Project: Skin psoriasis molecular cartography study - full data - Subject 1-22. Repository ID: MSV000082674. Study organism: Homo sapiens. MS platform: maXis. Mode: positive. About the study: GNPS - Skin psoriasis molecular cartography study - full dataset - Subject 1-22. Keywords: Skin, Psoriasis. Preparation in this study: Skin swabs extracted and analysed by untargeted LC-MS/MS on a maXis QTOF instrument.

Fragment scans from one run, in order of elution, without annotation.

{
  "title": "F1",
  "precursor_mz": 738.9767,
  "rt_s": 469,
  "moz": [133.0845, 166.0905, 177.1089, 255.2261, 263.2470, 279.1593, 327.1936, 344.7627, 469.3211, 472.2628, 541.4088, 575.3350, 694.4467, 694.9413, 727.9755, 728.5798, 735.5199, 735.9915, 736.5170, 736.9909, 737.4507, 738.9759],
  "rel_int": [511, 313, 295, 290, 295, 313, 304, 304, 299, 373, 290, 295, 401, 318, 341, 313, 686, 649, 999, 405, 507, 801]
}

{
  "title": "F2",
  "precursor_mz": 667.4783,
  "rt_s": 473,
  "moz": [113.1375, 117.0904, 133.0842, 166.0881, 177.1082, 178.1167, 265.2216, 300.2186, 366.2721, 416.2878, 419.7930, 436.7916, 480.7947, 590.8595, 630.4241, 630.6588, 634.9144, 643.8922, 661.4319, 661.9500, 665.3745, 667.4770],
  "rel_int": [342, 364, 999, 353, 559, 570, 331, 348, 543, 353, 375, 467, 369, 358, 342, 358, 423, 348, 402, 348, 358, 815]
}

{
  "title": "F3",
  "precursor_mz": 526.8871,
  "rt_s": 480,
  "moz": [83.0851, 89.0611, 97.1010, 99.0461, 133.0854, 141.0287, 148.0307, 161.0466, 177.1166, 207.1728, 210.1107, 232.1325, 240.1173, 322.2413, 384.2496, 406.7403, 436.2520, 482.8722, 515.3286, 524.3620, 525.3146, 525.3574],
  "rel_int": [568, 856, 525, 518, 999, 554, 460, 453, 496, 446, 525, 546, 546, 496, 640, 798, 496, 489, 611, 927, 813, 604]
}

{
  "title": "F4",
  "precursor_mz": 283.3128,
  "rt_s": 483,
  "moz": [97.1178, 109.1233, 112.0629, 121.1228, 135.1424, 146.8998, 149.1553, 163.1756, 165.1906, 167.2129, 177.1963, 191.2336, 195.2103, 199.1999, 209.2283, 229.1381, 241.1859, 261.9333, 265.3001],
  "rel_int": [739, 782, 376, 999, 767, 709, 622, 203, 666, 203, 927, 739, 709, 507, 463, 956, 536, 550, 709]
}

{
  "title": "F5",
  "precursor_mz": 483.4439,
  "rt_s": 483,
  "moz": [89.0770, 102.0838, 125.1534, 133.1091, 144.0964, 153.1192, 165.0501, 169.0587, 172.0524, 175.1302, 177.1421, 199.1578, 201.1803, 210.9515, 221.1753, 253.0836, 254.2393, 309.2509, 344.3173, 362.2943, 427.2184, 481.4351],
  "rel_int": [393, 272, 235, 480, 261, 458, 269, 231, 257, 227, 428, 409, 231, 261, 488, 242, 246, 250, 261, 257, 306, 999]
}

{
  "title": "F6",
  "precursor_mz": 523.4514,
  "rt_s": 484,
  "moz": [89.0743, 125.1198, 209.1136, 211.1319, 212.1253, 223.2060, 245.1830, 266.1522, 283.2252, 293.2292, 298.9662, 313.3249, 314.3370, 315.3275, 383.3866, 489.5885, 496.4174, 500.9370, 507.5135, 519.0436, 521.4376, 523.4515],
  "rel_int": [29, 39, 86, 64, 34, 30, 30, 35, 45, 34, 32, 59, 44, 31, 29, 38, 31, 30, 31, 35, 254, 999]
}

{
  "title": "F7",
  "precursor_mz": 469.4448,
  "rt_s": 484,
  "moz": [89.0738, 97.1166, 133.1104, 137.1536, 166.1205, 177.1402, 188.1421, 199.1563, 221.1770, 232.1682, 276.2017, 313.3616, 329.2400, 333.2518, 340.2694, 348.7829, 349.2819, 351.2638, 460.9259, 461.4275, 463.4095, 463.9097],
  "rel_int": [514, 416, 385, 327, 522, 469, 474, 393, 251, 391, 246, 265, 290, 363, 650, 304, 374, 854, 764, 304, 999, 896]
}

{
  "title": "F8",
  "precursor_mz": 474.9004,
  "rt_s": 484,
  "moz": [85.1206, 89.0747, 95.1024, 152.1703, 166.1202, 177.1406, 188.1420, 232.1727, 245.1834, 273.2666, 278.2717, 284.2332, 313.3284, 314.3287, 351.7653, 359.4049, 455.4518, 455.4925, 456.4686, 463.9010, 464.4138, 474.8980],
  "rel_int": [229, 316, 549, 214, 222, 229, 232, 276, 302, 251, 251, 222, 749, 236, 316, 269, 403, 338, 236, 349, 425, 999]
}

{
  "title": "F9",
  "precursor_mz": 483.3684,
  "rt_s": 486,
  "moz": [85.1004, 97.0364, 97.0991, 109.0671, 117.0690, 153.0930, 169.2156, 187.1484, 189.1608, 190.0121, 227.1278, 228.1276, 229.1466, 236.2516, 265.1700, 329.2650, 436.3558, 445.3762, 459.7372, 472.0735, 481.4012, 483.3668],
  "rel_int": [392, 511, 488, 357, 333, 339, 321, 375, 363, 399, 315, 303, 315, 333, 482, 410, 351, 416, 369, 321, 357, 999]
}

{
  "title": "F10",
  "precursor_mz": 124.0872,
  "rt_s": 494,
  "moz": [123.9645, 124.0859],
  "rel_int": [115, 999]
}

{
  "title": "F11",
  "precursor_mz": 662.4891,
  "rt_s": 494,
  "moz": [120.9857, 161.0440, 161.1222, 166.0906, 186.1352, 190.1188, 213.1099, 213.1351, 215.1461, 233.1784, 331.2336, 349.2623, 369.1940, 387.2139, 403.2474, 427.3578, 433.3624, 470.3734, 643.6450, 659.4535, 659.9619, 662.4868],
  "rel_int": [431, 431, 392, 385, 418, 411, 999, 392, 816, 392, 405, 431, 424, 731, 542, 411, 411, 411, 405, 842, 489, 835]
}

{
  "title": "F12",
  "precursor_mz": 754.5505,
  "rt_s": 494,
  "moz": [99.0777, 116.0794, 165.0955, 173.1535, 214.1565, 272.1937, 272.6967, 291.2109, 305.1782, 359.2636, 439.3880, 443.3430, 457.6931, 512.2865, 605.4010, 668.3896, 713.3808, 746.0262, 751.5098, 751.5711, 752.5502, 754.5443],
  "rel_int": [241, 222, 234, 632, 237, 210, 245, 295, 226, 210, 245, 226, 210, 230, 256, 245, 287, 249, 390, 302, 226, 999]
}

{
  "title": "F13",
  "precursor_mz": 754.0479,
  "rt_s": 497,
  "moz": [115.1112, 116.1161, 117.0882, 145.1304, 173.1563, 214.1579, 234.1813, 243.1765, 250.1953, 257.0940, 307.7431, 359.2654, 359.7612, 445.2874, 483.1559, 602.4211, 743.5399, 751.2534, 751.5228, 751.5759, 752.0653, 754.0574],
  "rel_int": [331, 528, 342, 399, 968, 404, 513, 393, 388, 352, 409, 414, 326, 399, 310, 331, 342, 336, 461, 859, 777, 999]
}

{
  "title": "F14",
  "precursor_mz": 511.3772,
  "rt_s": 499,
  "moz": [135.1176, 161.1344, 165.1671, 173.1308, 175.1514, 177.1652, 189.1616, 191.1757, 203.1795, 213.1846, 214.1609, 217.1972, 218.2033, 221.1852, 247.1734, 261.1835, 391.3318, 391.3563, 451.3564, 452.3608, 509.3928, 511.3729],
  "rel_int": [348, 626, 343, 484, 519, 550, 555, 479, 999, 399, 348, 394, 494, 434, 515, 404, 515, 741, 782, 792, 409, 767]
}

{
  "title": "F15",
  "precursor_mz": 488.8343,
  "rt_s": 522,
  "moz": [85.1059, 131.0712, 141.0546, 177.1127, 178.1168, 187.0885, 232.1261, 233.1129, 254.1503, 295.2996, 351.7710, 361.1932, 362.2012, 385.8232, 417.2500, 419.9723, 471.7880, 473.3161, 474.3219, 477.8417, 486.8641, 488.8297],
  "rel_int": [553, 522, 439, 477, 424, 432, 401, 484, 439, 537, 515, 674, 697, 416, 469, 447, 454, 681, 492, 492, 409, 999]
}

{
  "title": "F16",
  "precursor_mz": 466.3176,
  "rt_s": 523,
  "moz": [82.9900, 98.9828, 111.1174, 133.0816, 149.1356, 153.1288, 164.0856, 165.0777, 188.0986, 191.1784, 239.1509, 254.1540, 301.2977, 329.1818, 423.7205, 430.2478, 433.3542, 450.3652, 463.3971, 464.3562, 464.3988, 466.3116],
  "rel_int": [322, 237, 237, 316, 310, 361, 243, 316, 260, 339, 350, 350, 356, 322, 265, 248, 372, 322, 310, 277, 271, 999]
}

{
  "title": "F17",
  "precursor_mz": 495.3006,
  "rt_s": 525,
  "moz": [99.0461, 137.0927, 147.9967, 166.1624, 177.1153, 202.0175, 236.1415, 239.1478, 249.7993, 279.1263, 291.8220, 363.2008, 413.6976, 450.3948, 456.3589, 466.3375, 474.3522, 474.3825, 479.3314, 492.1774, 493.3674, 495.3009],
  "rel_int": [48, 60, 45, 65, 50, 47, 50, 42, 59, 41, 48, 53, 47, 47, 49, 59, 66, 44, 57, 43, 65, 999]
}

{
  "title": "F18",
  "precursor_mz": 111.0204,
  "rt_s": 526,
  "moz": [80.3438, 88.0059, 90.5057, 99.5155, 106.0181, 108.5200, 109.5160],
  "rel_int": [376, 436, 615, 649, 649, 999, 700]
}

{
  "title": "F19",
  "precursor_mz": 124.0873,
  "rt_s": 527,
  "moz": [92.6593, 124.0881],
  "rel_int": [40, 999]
}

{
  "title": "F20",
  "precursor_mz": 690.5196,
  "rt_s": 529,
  "moz": [147.1154, 157.0878, 195.1322, 201.1088, 256.1611, 306.7294, 376.2080, 408.2733, 419.2365, 421.2202, 428.3739, 434.2240, 557.2228, 591.9188, 645.4677, 687.4775, 687.5698, 687.8148, 688.5028, 688.5916, 688.7672, 690.5208],
  "rel_int": [33, 28, 28, 33, 29, 31, 29, 29, 37, 28, 30, 28, 28, 30, 42, 61, 48, 31, 41, 52, 36, 999]
}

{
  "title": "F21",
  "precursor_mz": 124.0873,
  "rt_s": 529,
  "moz": [97.0991, 124.0881],
  "rel_int": [55, 999]
}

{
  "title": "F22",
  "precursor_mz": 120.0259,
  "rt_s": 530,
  "moz": [98.0062, 99.5140, 99.7001, 102.9477, 109.5180],
  "rel_int": [570, 999, 149, 517, 639]
}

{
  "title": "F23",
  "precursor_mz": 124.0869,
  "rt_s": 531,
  "moz": [118.9716, 124.0871],
  "rel_int": [133, 999]
}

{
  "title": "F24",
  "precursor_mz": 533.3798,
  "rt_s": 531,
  "moz": [99.0877, 113.1320, 114.8938, 143.1281, 159.0297, 184.8898, 195.1293, 203.1777, 255.1503, 265.2510, 277.1456, 280.2236, 302.8146, 329.2361, 353.3090, 356.3309, 366.6758, 462.3282, 479.1967, 486.3250, 505.3365, 533.3782],
  "rel_int": [70, 56, 74, 62, 86, 99, 71, 56, 58, 81, 62, 68, 74, 63, 55, 68, 64, 75, 67, 66, 70, 999]
}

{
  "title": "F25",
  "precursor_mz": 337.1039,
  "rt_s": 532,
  "moz": [103.0446, 109.1003, 180.0056, 205.2031, 245.8874, 273.2032, 294.9206, 321.3127, 335.1856, 337.1069],
  "rel_int": [150, 206, 24, 158, 178, 101, 150, 129, 166, 999]
}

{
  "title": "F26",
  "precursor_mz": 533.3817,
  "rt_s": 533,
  "moz": [87.0406, 89.0590, 107.0892, 143.1091, 155.9660, 166.0933, 198.9214, 279.1596, 347.2629, 353.3089, 375.1983, 402.3459, 408.3575, 461.3497, 462.3067, 478.2353, 495.3890, 497.3289, 513.3943, 515.3329, 531.3959, 533.3799],
  "rel_int": [73, 70, 80, 67, 75, 73, 102, 95, 84, 75, 98, 84, 77, 73, 70, 87, 84, 100, 71, 80, 125, 999]
}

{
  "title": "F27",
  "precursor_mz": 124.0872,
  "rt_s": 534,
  "moz": [101.1263, 124.0875],
  "rel_int": [115, 999]
}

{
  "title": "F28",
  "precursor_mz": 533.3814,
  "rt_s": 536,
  "moz": [109.1045, 140.0671, 195.0932, 210.1247, 223.1260, 227.1258, 227.1978, 239.0619, 251.1208, 303.0741, 352.8047, 357.3298, 395.3112, 427.2842, 437.3655, 438.2473, 469.3864, 471.7798, 496.4073, 520.0779, 531.3699, 533.3804],
  "rel_int": [48, 38, 33, 36, 40, 33, 36, 36, 32, 36, 40, 33, 40, 41, 37, 52, 36, 33, 32, 38, 89, 999]
}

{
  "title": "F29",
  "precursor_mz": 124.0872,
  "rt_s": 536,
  "moz": [82.0690, 124.0877],
  "rel_int": [159, 999]
}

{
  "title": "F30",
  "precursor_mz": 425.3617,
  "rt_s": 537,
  "moz": [90.9753, 125.0405, 127.1164, 135.1284, 153.0257, 162.9900, 168.0359, 172.1687, 198.9945, 201.0469, 242.8390, 252.8787, 271.1633, 313.2888, 332.1935, 334.2256, 381.2103, 393.2626, 395.7542, 397.2386, 409.3426, 425.3607],
  "rel_int": [101, 97, 103, 103, 126, 120, 88, 367, 105, 141, 105, 115, 107, 120, 124, 97, 73, 94, 99, 94, 86, 999]
}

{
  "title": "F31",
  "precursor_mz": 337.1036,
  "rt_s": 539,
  "moz": [117.0926, 158.9670, 162.8986, 216.9102, 267.1516, 272.8779, 298.3135, 314.9233, 327.2875, 328.1332, 335.1928, 335.2183, 337.1012],
  "rel_int": [384, 401, 250, 419, 526, 375, 375, 330, 490, 375, 392, 580, 999]
}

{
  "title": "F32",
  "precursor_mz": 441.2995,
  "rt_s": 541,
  "moz": [109.1004, 141.0949, 162.9089, 189.0160, 191.1429, 226.9552, 229.0294, 246.1245, 256.0085, 261.0588, 306.8897, 309.2309, 352.6742, 353.1709, 364.1830, 364.8017, 371.1280, 396.3318, 401.7683, 439.2802, 439.4025, 441.3024],
  "rel_int": [196, 327, 200, 177, 211, 219, 230, 250, 158, 215, 188, 192, 173, 277, 227, 150, 258, 158, 181, 181, 146, 999]
}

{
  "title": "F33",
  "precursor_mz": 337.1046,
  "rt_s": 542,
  "moz": [85.1005, 123.1184, 125.0205, 142.9356, 147.1059, 168.0385, 187.0180, 200.8496, 209.1519, 218.9176, 231.2158, 238.2144, 298.3206, 303.3028, 311.2092, 318.2307, 319.1890, 335.1967, 337.1076],
  "rel_int": [434, 269, 400, 321, 591, 487, 417, 504, 287, 452, 339, 261, 460, 348, 226, 321, 495, 452, 999]
}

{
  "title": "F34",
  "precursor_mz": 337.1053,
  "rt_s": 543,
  "moz": [83.0878, 99.0817, 158.9720, 184.8870, 256.9156, 319.2916, 321.3054, 335.1870, 337.1032],
  "rel_int": [270, 164, 53, 124, 243, 314, 243, 314, 999]
}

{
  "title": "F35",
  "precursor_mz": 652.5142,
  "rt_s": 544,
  "moz": [124.1195, 129.0850, 189.1115, 211.0975, 216.9276, 234.0900, 253.1966, 284.8145, 305.8663, 355.2920, 395.3650, 411.3615, 429.3669, 507.3715, 600.9485, 607.3397, 613.4396, 648.7693, 649.4210, 649.4531, 649.4935, 650.1017],
  "rel_int": [496, 556, 616, 511, 458, 503, 646, 473, 481, 458, 796, 999, 631, 721, 593, 458, 548, 488, 526, 931, 436, 579]
}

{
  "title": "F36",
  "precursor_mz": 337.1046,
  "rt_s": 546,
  "moz": [123.0434, 135.1214, 137.0625, 151.0964, 211.0392, 302.8181, 337.1078],
  "rel_int": [550, 558, 550, 573, 310, 496, 999]
}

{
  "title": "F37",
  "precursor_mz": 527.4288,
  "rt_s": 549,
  "moz": [115.1155, 126.1008, 147.1155, 149.1066, 158.9044, 179.0787, 190.9011, 193.1213, 208.9191, 241.0671, 248.1997, 251.1272, 321.1204, 369.3454, 383.3285, 460.3087, 485.3262, 511.2901, 518.8820, 524.8583, 525.4086, 527.4303],
  "rel_int": [65, 50, 50, 50, 53, 73, 106, 56, 61, 57, 51, 75, 59, 54, 54, 58, 59, 67, 73, 60, 115, 999]
}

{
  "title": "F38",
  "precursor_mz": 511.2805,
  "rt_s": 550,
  "moz": [101.0567, 129.0534, 133.1000, 142.9387, 144.9371, 144.9539, 147.1201, 160.9557, 165.1313, 175.1103, 193.1239, 193.1454, 195.1375, 211.1313, 212.1340, 285.8790, 318.7874, 383.3320, 408.4297, 467.3425, 469.2913, 470.3642],
  "rel_int": [130, 128, 128, 999, 169, 145, 125, 152, 128, 147, 362, 135, 150, 497, 174, 123, 121, 121, 118, 125, 135, 152]
}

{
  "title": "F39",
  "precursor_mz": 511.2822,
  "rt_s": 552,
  "moz": [109.0961, 124.8826, 133.1115, 142.9073, 142.9388, 144.9341, 160.9532, 175.1104, 184.0744, 195.1321, 211.1320, 226.9550, 281.9600, 285.1736, 381.1168, 381.3458, 401.1426, 410.3042, 450.4412, 509.3436, 509.4560, 511.2800],
  "rel_int": [183, 179, 179, 255, 999, 219, 259, 155, 179, 211, 299, 239, 171, 203, 155, 187, 183, 183, 223, 159, 167, 267]
}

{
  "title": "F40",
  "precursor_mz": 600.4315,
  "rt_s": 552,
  "moz": [81.0315, 105.0732, 109.0982, 115.1089, 117.0907, 121.1039, 173.1530, 185.1356, 214.1544, 231.2018, 243.1753, 263.1602, 272.1945, 278.1640, 297.2505, 317.1742, 395.3682, 411.3741, 414.3853, 448.7341, 455.3233, 597.4839],
  "rel_int": [331, 384, 363, 410, 536, 415, 999, 363, 562, 589, 373, 384, 331, 358, 331, 431, 641, 458, 579, 342, 400, 342]
}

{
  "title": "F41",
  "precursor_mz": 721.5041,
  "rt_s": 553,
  "moz": [142.9450, 164.9266, 185.1142, 255.0327, 327.0789, 383.1414, 395.2636, 439.2045, 495.2674, 508.7966, 544.1699, 551.3274, 607.3856, 656.8149, 661.4287, 663.4563, 664.4644, 685.4363, 717.4819, 718.4850, 719.5029, 721.4968],
  "rel_int": [249, 220, 267, 230, 410, 534, 241, 549, 483, 245, 223, 271, 241, 220, 230, 362, 344, 651, 216, 256, 402, 999]
}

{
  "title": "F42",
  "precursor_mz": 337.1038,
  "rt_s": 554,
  "moz": [122.0948, 182.8923, 255.0678, 301.0633, 301.2117, 322.2791, 335.2002, 337.1064],
  "rel_int": [258, 265, 258, 324, 351, 410, 311, 999]
}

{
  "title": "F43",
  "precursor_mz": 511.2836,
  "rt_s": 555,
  "moz": [95.0899, 142.9383, 144.9174, 144.9366, 153.9986, 181.0419, 185.8914, 220.8542, 262.8573, 301.0461, 351.1115, 465.7927, 469.3752, 469.4079, 493.4044, 502.3379, 508.3440, 508.4207, 509.3126, 509.3898, 509.5280, 509.6154],
  "rel_int": [120, 999, 105, 112, 112, 127, 84, 96, 103, 100, 122, 177, 139, 88, 115, 110, 91, 93, 148, 268, 124, 108]
}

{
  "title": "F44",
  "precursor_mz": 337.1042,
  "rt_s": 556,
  "moz": [82.9448, 111.0483, 190.8983, 222.9111, 249.1118, 317.1641, 318.1136, 320.3015, 321.1737, 322.3719, 335.2257, 337.1061],
  "rel_int": [225, 225, 188, 211, 211, 151, 105, 215, 234, 321, 197, 999]
}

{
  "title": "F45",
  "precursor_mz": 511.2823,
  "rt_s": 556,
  "moz": [142.9391, 149.1333, 160.9457, 175.0394, 184.8889, 210.1535, 216.9219, 319.7964, 336.8109, 395.8094, 396.3672, 422.7924, 426.7954, 433.8305, 442.8580, 464.7336, 469.3733, 488.8227, 491.3400, 495.4113, 507.8959, 508.5494],
  "rel_int": [999, 260, 246, 209, 492, 214, 181, 214, 223, 200, 209, 209, 186, 200, 214, 228, 195, 205, 195, 186, 186, 209]
}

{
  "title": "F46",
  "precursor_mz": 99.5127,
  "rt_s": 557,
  "moz": [88.0003, 92.5177, 97.0112],
  "rel_int": [794, 698, 999]
}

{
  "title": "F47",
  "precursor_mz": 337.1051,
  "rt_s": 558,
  "moz": [140.0647, 151.0108, 168.0358, 190.8992, 211.0998, 224.0087, 279.1662, 294.1665, 333.8439, 335.1928, 337.1025],
  "rel_int": [120, 237, 174, 190, 117, 183, 123, 130, 95, 155, 999]
}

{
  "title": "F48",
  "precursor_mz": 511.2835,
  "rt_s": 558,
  "moz": [87.9052, 139.0760, 142.9388, 160.9507, 168.9183, 169.9196, 184.8925, 190.8954, 220.1398, 255.1216, 262.1486, 274.8847, 327.7839, 342.0628, 369.2917, 411.3115, 424.2322, 444.8053, 455.7730, 495.3314, 506.6152, 511.2794],
  "rel_int": [446, 297, 999, 230, 435, 230, 256, 271, 318, 271, 246, 318, 282, 230, 328, 225, 318, 225, 266, 230, 292, 763]
}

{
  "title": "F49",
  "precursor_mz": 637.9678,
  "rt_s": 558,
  "moz": [118.0950, 133.0908, 173.1523, 173.1795, 214.1551, 243.1731, 246.0307, 252.1519, 255.1561, 272.2005, 283.2566, 297.1335, 299.1862, 301.2201, 318.2163, 331.2301, 382.7563, 387.2358, 411.3630, 473.1710, 568.9401, 637.9684],
  "rel_int": [407, 457, 621, 400, 442, 835, 435, 500, 414, 999, 407, 485, 478, 457, 507, 400, 414, 428, 414, 535, 492, 642]
}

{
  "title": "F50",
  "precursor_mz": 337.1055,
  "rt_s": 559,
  "moz": [95.0821, 132.9853, 167.9894, 201.8678, 203.1153, 230.8650, 250.1576, 295.1731, 334.0581, 335.1781, 337.1046],
  "rel_int": [227, 149, 100, 163, 175, 175, 182, 182, 100, 156, 999]
}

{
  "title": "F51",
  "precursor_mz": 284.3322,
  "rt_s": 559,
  "moz": [116.9755, 124.0863, 187.8778, 215.9975, 220.8777, 226.1411, 233.9045, 235.9093, 237.1598, 238.9050, 240.8755, 241.8979, 243.8900, 246.2677, 251.9068, 256.8869, 262.8893, 265.1407, 279.9065, 281.9048, 281.9265, 284.3323],
  "rel_int": [269, 238, 123, 223, 284, 154, 154, 288, 223, 234, 215, 215, 135, 131, 192, 219, 161, 223, 319, 115, 154, 999]
}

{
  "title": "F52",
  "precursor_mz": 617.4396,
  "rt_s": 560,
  "moz": [90.9771, 117.0517, 133.0816, 133.0977, 148.9802, 164.9193, 166.0907, 175.1445, 189.1115, 223.0961, 229.0592, 265.1440, 302.8317, 305.7238, 333.1704, 410.8518, 411.2105, 428.3571, 458.8039, 615.4473, 615.4917, 617.4356],
  "rel_int": [934, 479, 666, 747, 471, 471, 585, 487, 503, 503, 552, 455, 447, 569, 999, 479, 544, 512, 520, 641, 479, 950]
}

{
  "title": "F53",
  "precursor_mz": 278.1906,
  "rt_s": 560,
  "moz": [91.0550, 105.0663, 107.9632, 117.0861, 129.0727, 165.1313, 178.0770, 180.0908, 203.0841, 204.1081, 219.1115, 228.8938, 233.1367, 234.1295, 246.9139, 259.9099, 278.1870],
  "rel_int": [478, 452, 443, 504, 374, 434, 243, 469, 156, 669, 209, 304, 599, 426, 278, 209, 999]
}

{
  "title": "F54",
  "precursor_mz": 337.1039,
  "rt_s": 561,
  "moz": [81.0689, 238.0915, 238.8436, 267.1613, 285.9967, 294.9273, 304.8763, 312.8629, 317.8724, 337.1046],
  "rel_int": [254, 248, 273, 261, 199, 248, 261, 335, 416, 999]
}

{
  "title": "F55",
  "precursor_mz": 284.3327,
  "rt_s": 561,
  "moz": [80.9472, 204.8899, 213.1380, 216.9248, 217.0829, 219.7565, 221.8627, 228.8908, 228.9239, 235.9094, 243.8808, 244.1572, 244.8908, 251.9053, 256.8997, 261.8935, 270.2309, 279.9066, 284.3328],
  "rel_int": [88, 121, 130, 214, 130, 97, 138, 102, 45, 97, 83, 114, 123, 123, 112, 202, 59, 102, 999]
}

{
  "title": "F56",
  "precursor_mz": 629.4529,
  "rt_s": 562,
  "moz": [101.0963, 115.1117, 117.0858, 123.0807, 173.1563, 214.1557, 231.1995, 232.1992, 249.1981, 251.0543, 280.8325, 294.9487, 295.2241, 295.8905, 429.2665, 561.4172, 608.5654, 609.5731, 610.5572, 622.7355, 627.4756, 627.4832],
  "rel_int": [328, 666, 338, 338, 571, 999, 645, 386, 322, 375, 360, 322, 365, 370, 375, 402, 391, 338, 328, 333, 656, 518]
}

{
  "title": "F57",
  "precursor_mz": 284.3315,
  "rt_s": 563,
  "moz": [116.9724, 130.9231, 215.8893, 218.9495, 220.8657, 226.9458, 228.8875, 233.9068, 241.1037, 251.9118, 261.8930, 263.8957, 279.9078, 280.9058, 284.3292],
  "rel_int": [231, 110, 406, 183, 183, 187, 126, 150, 130, 211, 731, 187, 183, 175, 999]
}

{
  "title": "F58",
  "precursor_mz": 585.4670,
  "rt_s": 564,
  "moz": [80.9471, 117.0937, 129.0487, 143.1041, 165.0928, 182.8731, 199.1258, 216.9215, 258.1978, 289.2937, 291.2106, 301.2180, 346.1260, 397.3469, 411.3607, 412.3620, 442.3804, 518.7178, 542.6304, 582.4479, 583.4667, 585.4712],
  "rel_int": [61, 56, 57, 64, 70, 57, 72, 66, 59, 56, 69, 67, 83, 188, 219, 79, 64, 59, 65, 57, 118, 999]
}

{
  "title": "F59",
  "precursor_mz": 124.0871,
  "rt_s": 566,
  "moz": [123.0942, 123.8473, 123.9668, 124.0394, 124.0880],
  "rel_int": [67, 17, 73, 197, 999]
}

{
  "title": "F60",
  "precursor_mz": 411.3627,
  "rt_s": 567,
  "moz": [109.1003, 168.0409, 172.0095, 175.1024, 190.9000, 200.1485, 216.9218, 239.0833, 242.9234, 243.9367, 264.0898, 298.3478, 331.3025, 360.3724, 365.8196, 368.0397, 378.4183, 383.2193, 397.2343, 406.7923, 409.2289, 411.3583],
  "rel_int": [328, 440, 544, 400, 487, 376, 328, 447, 455, 504, 471, 408, 583, 272, 272, 296, 431, 272, 296, 392, 240, 999]
}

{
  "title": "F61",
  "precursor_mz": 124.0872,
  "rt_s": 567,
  "moz": [123.0926, 123.9653, 124.0378, 124.0868, 124.1682],
  "rel_int": [160, 83, 56, 999, 11]
}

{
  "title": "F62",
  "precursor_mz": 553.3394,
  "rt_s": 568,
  "moz": [133.0880, 142.9402, 216.9218, 262.2570, 306.9380, 316.7639, 317.9361, 319.2206, 352.7970, 431.3411, 442.7866, 508.7516, 511.2866, 535.4955, 539.0020, 539.2697, 539.5052, 543.8821, 550.7175, 551.3766, 551.6287, 551.7081],
  "rel_int": [576, 564, 588, 717, 717, 552, 552, 670, 623, 646, 658, 564, 623, 635, 823, 717, 635, 576, 999, 893, 811, 870]
}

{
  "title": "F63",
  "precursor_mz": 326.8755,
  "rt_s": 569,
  "moz": [85.0986, 90.9746, 116.9722, 158.9658, 159.9712, 167.1402, 192.8699, 204.8701, 215.8884, 220.8601, 234.2301, 234.8999, 246.9016, 251.9153, 252.9165, 256.8838, 260.0446, 261.8961, 269.9206, 279.9029, 284.8213, 325.3196],
  "rel_int": [430, 747, 357, 999, 536, 317, 284, 422, 503, 374, 430, 455, 398, 309, 495, 430, 398, 796, 512, 552, 406, 333]
}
